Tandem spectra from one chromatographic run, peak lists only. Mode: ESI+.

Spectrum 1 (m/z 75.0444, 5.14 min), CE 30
56.9654	1
57.0341	12
58.0294	2
58.0374	1
58.0657	1
75.0445	100

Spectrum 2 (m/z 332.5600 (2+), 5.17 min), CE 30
97.0285	14
123.0550	100
124.0390	6
124.0586	6
136.0612	77
232.0818	5
348.0687	8
428.0345	12

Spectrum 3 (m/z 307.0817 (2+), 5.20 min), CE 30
76.0397	24
84.0447	100
130.0494	93
177.0321	26
179.0476	19
231.0423	31
235.0195	16
243.0423	10
257.0756	8
355.0725	19

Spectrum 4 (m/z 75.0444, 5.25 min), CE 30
56.9654	2
57.0341	13
58.0294	3
58.0657	2
75.0444	100

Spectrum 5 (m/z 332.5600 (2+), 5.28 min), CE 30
97.0285	15
123.0550	100
124.0390	6
124.0585	5
136.0612	76
232.0819	5
348.0686	7
428.0347	14

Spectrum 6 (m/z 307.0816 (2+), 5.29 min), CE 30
76.0397	25
84.0447	97
130.0494	100
177.0321	27
179.0477	18
231.0424	33
235.0191	17
243.0423	10
257.0758	10
355.0719	22

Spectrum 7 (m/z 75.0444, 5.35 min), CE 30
56.9656	1
57.0341	13
58.0293	3
58.0375	1
58.0657	2
75.0445	100

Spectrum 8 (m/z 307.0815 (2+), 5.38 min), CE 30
76.0397	24
84.0447	86
130.0494	100
177.0320	23
179.0477	18
231.0423	32
235.0194	14
243.0421	10
275.5658	8
355.0721	24

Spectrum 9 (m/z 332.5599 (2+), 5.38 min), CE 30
97.0285	15
123.0550	100
124.0390	6
124.0585	6
136.0612	75
232.0817	6
348.0684	8
428.0348	15

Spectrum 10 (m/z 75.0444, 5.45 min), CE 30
56.9654	1
57.0341	12
58.0293	2
58.0657	1
75.0444	100

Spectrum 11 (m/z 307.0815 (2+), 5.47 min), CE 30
76.0397	27
84.0446	100
130.0494	100
177.0321	25
179.0475	17
231.0423	34
235.0193	16
243.0424	11
275.5657	9
355.0721	23

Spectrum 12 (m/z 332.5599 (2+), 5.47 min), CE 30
97.0285	13
123.0550	100
124.0391	4
124.0585	6
136.0612	73
232.0818	5
348.0683	6
428.0345	14

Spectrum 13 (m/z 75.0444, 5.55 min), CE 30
56.9652	1
57.0341	14
58.0293	2
58.0657	2
75.0444	100

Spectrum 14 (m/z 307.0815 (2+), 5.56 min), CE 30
76.0397	25
84.0447	100
130.0494	97
177.0320	27
179.0477	15
231.0424	33
235.0193	16
243.0422	11
257.0754	9
355.0721	21

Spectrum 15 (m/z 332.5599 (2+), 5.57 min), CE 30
97.0285	14
123.0550	100
124.0584	6
136.0612	74
232.0818	5
348.0686	7
428.0346	12

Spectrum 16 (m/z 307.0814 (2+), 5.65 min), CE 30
76.0397	24
84.0447	100
130.0494	98
177.0320	25
179.0475	17
231.0423	31
235.0194	15
243.0420	10
257.0753	8
355.0719	24

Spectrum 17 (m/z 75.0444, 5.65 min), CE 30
56.9653	1
57.0341	15
58.0294	3
58.0374	1
58.0657	1
75.0444	100

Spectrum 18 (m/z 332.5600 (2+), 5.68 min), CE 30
97.0285	13
123.0549	100
124.0585	6
136.0612	74
232.0816	5
348.0684	7
428.0343	13

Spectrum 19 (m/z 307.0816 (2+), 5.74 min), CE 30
76.0397	25
84.0447	100
130.0494	99
177.0320	29
179.0477	17
231.0423	32
235.0193	15
243.0419	10
257.0756	11
355.0720	21

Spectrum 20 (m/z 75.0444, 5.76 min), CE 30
56.9655	1
57.0341	11
58.0294	2
58.0656	1
75.0445	100

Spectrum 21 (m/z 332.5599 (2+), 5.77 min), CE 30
97.0285	14
123.0550	100
124.0585	6
136.0612	77
232.0820	5
348.0685	8
428.0346	14

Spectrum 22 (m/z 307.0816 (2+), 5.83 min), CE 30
76.0397	23
84.0447	95
130.0495	100
177.0321	22
179.0477	16
231.0424	32
235.0193	16
243.0420	10
257.0751	10
355.0722	25

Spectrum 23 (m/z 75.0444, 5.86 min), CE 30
56.9654	2
57.0341	12
58.0293	2
58.0374	1
58.0657	1
75.0444	100

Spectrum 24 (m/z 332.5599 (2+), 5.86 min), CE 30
97.0285	15
123.0550	100
124.0390	8
124.0585	5
136.0612	74
232.0818	6
348.0683	8
428.0345	15

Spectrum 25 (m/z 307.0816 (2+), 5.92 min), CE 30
76.0397	25
84.0447	99
130.0495	100
177.0321	28
179.0477	16
231.0424	34
235.0196	18
243.0424	10
257.0756	9
355.0721	20

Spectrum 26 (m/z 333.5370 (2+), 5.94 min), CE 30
76.0397	32
84.0447	100
123.0550	65
124.0388	27
130.0494	92
136.0613	70
142.0316	46
170.0261	26
231.0424	36
359.9922	27

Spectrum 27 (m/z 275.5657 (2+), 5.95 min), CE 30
84.0447	100
130.0494	52
140.0159	72
142.0493	48
162.0212	39
177.0320	37
179.0477	66
243.0422	93
258.1324	38
308.0895	58

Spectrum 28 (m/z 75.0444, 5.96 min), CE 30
56.9654	1
57.0341	10
58.0294	1
58.0656	1
75.0445	100

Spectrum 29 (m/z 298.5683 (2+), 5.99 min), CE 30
76.0397	23
84.0447	100
130.0494	73
166.0716	85
211.0703	15
215.5396	16
257.0755	100
267.0526	28
290.0550	19
291.0628	17

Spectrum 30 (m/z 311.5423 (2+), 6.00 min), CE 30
76.0219	48
84.0447	33
130.0495	23
136.0752	63
142.0316	100
162.0212	35
170.0261	61
179.0477	50
245.0578	44
308.0894	20

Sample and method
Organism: Homo sapiens
Treatment: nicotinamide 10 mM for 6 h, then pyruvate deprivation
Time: 72 h pyruvate deprivation
Genotype: SIRT3 knockdown (shSIRT3)
Strain: RKO
Material: colorectal cancer cells
Method: positive mode, HSS T3 reversed phase
Data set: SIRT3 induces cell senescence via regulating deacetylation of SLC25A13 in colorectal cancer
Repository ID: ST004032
